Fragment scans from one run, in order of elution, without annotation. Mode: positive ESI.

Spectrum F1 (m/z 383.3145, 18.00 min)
mz 381.255 intens 9673,
mz 381.131 intens 5679,
mz 367.197 intens 5596,
mz 347.287 intens 10000,
mz 347.125 intens 4116,
mz 329.288 intens 6831,
mz 317.199 intens 2839,
mz 271.231 intens 7119,
mz 268.258 intens 5225,
mz 133.105 intens 5391,
mz 130.071 intens 3003,
mz 109.096 intens 4321,
mz 107.084 intens 4731,
mz 105.067 intens 8477,
mz 100.072 intens 3745,
mz 99.039 intens 2881,
mz 95.085 intens 4075,
mz 91.051 intens 5845

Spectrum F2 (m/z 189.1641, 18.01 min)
mz 146.116 intens 2935,
mz 130.067 intens 3120,
mz 129.954 intens 917,
mz 129.052 intens 5688,
mz 119.043 intens 5322,
mz 115.941 intens 2111,
mz 115.056 intens 10000,
mz 114.960 intens 2568,
mz 114.030 intens 4678,
mz 105.064 intens 4678,
mz 104.057 intens 4128,
mz 103.035 intens 4036,
mz 102.055 intens 6240,
mz 91.048 intens 6880

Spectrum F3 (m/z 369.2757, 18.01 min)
mz 367.260 intens 3799,
mz 367.126 intens 3301,
mz 353.232 intens 6650,
mz 340.174 intens 4250,
mz 335.231 intens 7002,
mz 333.316 intens 5049,
mz 333.082 intens 3450,
mz 319.233 intens 3101,
mz 294.093 intens 3149,
mz 280.111 intens 3401,
mz 132.036 intens 4150,
mz 120.076 intens 6299,
mz 119.092 intens 3049,
mz 109.098 intens 10000,
mz 107.048 intens 4851,
mz 105.064 intens 4299,
mz 103.056 intens 3201,
mz 95.085 intens 3899

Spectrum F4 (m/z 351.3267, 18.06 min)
mz 349.236 intens 5300,
mz 349.138 intens 4700,
mz 337.131 intens 5469,
mz 335.139 intens 5726,
mz 334.309 intens 5043,
mz 333.110 intens 6584,
mz 332.148 intens 5899,
mz 322.124 intens 6155,
mz 319.083 intens 4444,
mz 307.138 intens 4531,
mz 297.205 intens 4531,
mz 274.179 intens 10000,
mz 133.093 intens 4531,
mz 121.100 intens 4614,
mz 120.037 intens 4444,
mz 109.102 intens 9228,
mz 107.081 intens 9747,
mz 101.054 intens 6665

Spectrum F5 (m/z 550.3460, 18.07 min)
mz 548.334 intens 3706,
mz 548.230 intens 3108,
mz 533.235 intens 1992,
mz 508.159 intens 1573,
mz 439.131 intens 2549,
mz 437.125 intens 1454,
mz 432.211 intens 1494,
mz 413.119 intens 1813,
mz 397.149 intens 1494,
mz 301.088 intens 1475,
mz 296.178 intens 2172,
mz 295.175 intens 10000,
mz 293.129 intens 1454,
mz 279.196 intens 4502,
mz 277.091 intens 3347,
mz 274.087 intens 2471,
mz 272.159 intens 1415,
mz 259.085 intens 3027

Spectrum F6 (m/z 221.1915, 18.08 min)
mz 190.083 intens 513,
mz 172.079 intens 1713,
mz 154.068 intens 1172,
mz 146.061 intens 1296,
mz 144.079 intens 721,
mz 131.068 intens 1376,
mz 130.064 intens 10000,
mz 129.047 intens 876,
mz 128.048 intens 2561,
mz 120.076 intens 482,
mz 119.038 intens 660,
mz 118.063 intens 800,
mz 115.053 intens 485,
mz 105.066 intens 936,
mz 104.050 intens 891,
mz 103.052 intens 3667,
mz 92.022 intens 683,
mz 91.048 intens 413

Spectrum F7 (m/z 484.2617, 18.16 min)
mz 484.258 intens 10000,
mz 467.251 intens 513,
mz 466.243 intens 2327,
mz 449.242 intens 580,
mz 448.243 intens 1411,
mz 422.217 intens 580,
mz 421.231 intens 420,
mz 350.129 intens 314,
mz 344.091 intens 335,
mz 319.128 intens 317,
mz 311.111 intens 420,
mz 295.126 intens 399,
mz 282.089 intens 440,
mz 281.115 intens 322,
mz 269.109 intens 1252,
mz 267.091 intens 425,
mz 143.084 intens 348,
mz 101.056 intens 2213

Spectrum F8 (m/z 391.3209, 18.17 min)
mz 389.267 intens 7883,
mz 389.124 intens 6154,
mz 376.188 intens 7019,
mz 375.198 intens 8653,
mz 373.287 intens 6249,
mz 372.238 intens 7210,
mz 362.128 intens 5671,
mz 356.262 intens 9422,
mz 355.315 intens 7019,
mz 307.130 intens 7210,
mz 278.102 intens 5767,
mz 254.129 intens 7406,
mz 133.049 intens 7979,
mz 120.040 intens 9809,
mz 119.085 intens 6536,
mz 109.110 intens 5767,
mz 107.080 intens 5767,
mz 105.065 intens 10000

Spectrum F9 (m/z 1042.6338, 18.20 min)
mz 1042.628 intens 10000,
mz 1025.652 intens 563,
mz 1024.638 intens 443,
mz 745.434 intens 428,
mz 584.233 intens 477,
mz 569.378 intens 501,
mz 545.319 intens 428,
mz 527.304 intens 414,
mz 470.301 intens 453,
mz 452.291 intens 635,
mz 446.263 intens 515,
mz 432.235 intens 457,
mz 429.272 intens 491,
mz 405.259 intens 525,
mz 384.274 intens 616,
mz 377.186 intens 424,
mz 369.255 intens 404,
mz 262.115 intens 544

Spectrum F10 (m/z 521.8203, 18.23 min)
mz 520.188 intens 9109,
mz 519.326 intens 7088,
mz 467.272 intens 5341,
mz 449.270 intens 8080,
mz 387.333 intens 5376,
mz 378.073 intens 5411,
mz 377.080 intens 10000,
mz 372.151 intens 6165,
mz 369.307 intens 7259,
mz 352.303 intens 5000,
mz 333.087 intens 5925,
mz 330.139 intens 6059,
mz 315.073 intens 7259,
mz 308.132 intens 6197,
mz 300.081 intens 4485,
mz 288.089 intens 9243,
mz 274.093 intens 5307,
mz 270.081 intens 4931

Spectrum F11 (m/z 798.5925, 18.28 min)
mz 783.561 intens 417,
mz 410.314 intens 919,
mz 410.126 intens 360,
mz 409.311 intens 5347,
mz 408.311 intens 9478,
mz 405.256 intens 447,
mz 393.295 intens 814,
mz 392.284 intens 5576,
mz 391.280 intens 10000,
mz 375.273 intens 490,
mz 374.274 intens 1616,
mz 373.274 intens 3228,
mz 356.271 intens 2166,
mz 355.261 intens 6846,
mz 338.259 intens 1349,
mz 337.251 intens 3137,
mz 319.241 intens 619,
mz 307.100 intens 625

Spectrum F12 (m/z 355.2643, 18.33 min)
mz 341.077 intens 1970,
mz 339.080 intens 10000,
mz 338.226 intens 2471,
mz 338.065 intens 2000,
mz 324.147 intens 2147,
mz 320.218 intens 1736,
mz 319.233 intens 2734,
mz 311.083 intens 4587,
mz 310.084 intens 2206,
mz 303.241 intens 2825,
mz 295.089 intens 3411,
mz 294.144 intens 1970,
mz 267.088 intens 2883,
mz 266.080 intens 5884,
mz 120.044 intens 1941,
mz 109.095 intens 3118,
mz 107.078 intens 2500,
mz 105.064 intens 2354

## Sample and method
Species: Streptomyces
Acquired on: micrOTOF-Q II
Insecticidal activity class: C
Medium: A1 liquid medium
Material: bacterial culture extract
Extract: ethyl acetate
Method: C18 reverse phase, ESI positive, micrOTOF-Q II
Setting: deep sea
Project: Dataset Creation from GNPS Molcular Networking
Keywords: Marine, Bacteria
Accession: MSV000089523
